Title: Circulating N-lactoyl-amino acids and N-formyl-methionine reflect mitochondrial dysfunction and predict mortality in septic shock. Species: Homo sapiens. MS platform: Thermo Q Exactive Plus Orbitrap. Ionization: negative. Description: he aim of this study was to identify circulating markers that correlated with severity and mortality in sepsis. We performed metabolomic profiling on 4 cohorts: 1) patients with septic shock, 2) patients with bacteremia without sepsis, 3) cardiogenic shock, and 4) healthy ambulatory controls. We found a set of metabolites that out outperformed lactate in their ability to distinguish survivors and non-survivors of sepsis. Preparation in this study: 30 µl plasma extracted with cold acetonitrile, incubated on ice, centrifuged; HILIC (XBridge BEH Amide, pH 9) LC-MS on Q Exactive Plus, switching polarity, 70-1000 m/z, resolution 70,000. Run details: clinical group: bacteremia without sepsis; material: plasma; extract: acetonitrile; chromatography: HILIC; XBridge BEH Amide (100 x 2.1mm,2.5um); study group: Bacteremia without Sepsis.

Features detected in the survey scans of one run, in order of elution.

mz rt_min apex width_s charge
189.113 2.62 1.5e5 14 -
239.085 2.62 1.5e5 10 2
157.051 2.62 8.7e4 11 -
115.945 2.62 7.5e4 10 -
147.030 2.62 7.4e4 22 -
167.035 2.62 6.7e4 36 -
122.025 2.62 6.0e4 29 -
225.070 2.62 5.9e4 10 -
315.136 2.62 5.5e4 14 -
171.066 2.62 5.5e4 31 -
197.093 2.62 5.2e4 17 -
180.034 2.62 4.7e4 11 -
116.063 2.62 4.0e4 14 -
112.015 2.62 3.9e4 12 -
143.035 2.62 3.8e4 50 -
261.613 2.62 3.6e4 7 -
281.124 2.62 3.6e4 7 -
757.273 2.62 3.4e4 7 -
161.082 2.62 3.4e4 15 -
473.191 2.64 1.9e5 12 -
117.051 2.64 1.4e5 5 -
636.300 2.64 1.4e5 15 1
713.358 2.64 1.3e5 10 1
190.994 2.64 1.0e5 30 -
216.034 2.64 7.2e4 11 -
199.007 2.64 6.8e4 16 -
167.108 2.64 6.7e4 27 -
117.049 2.64 6.2e4 21 -
161.056 2.64 5.9e4 12 -
275.104 2.64 5.9e4 16 -
170.082 2.64 5.7e4 12 -
159.066 2.64 5.5e4 17 -
201.113 2.64 5.0e4 22 -
161.987 2.64 4.4e4 20 -
323.019 2.64 4.4e4 20 -
264.130 2.64 4.4e4 7 -
186.077 2.64 4.2e4 16 -
242.985 2.64 4.2e4 72 -
173.046 2.64 4.1e4 22 -
530.310 2.64 4.0e4 20 -
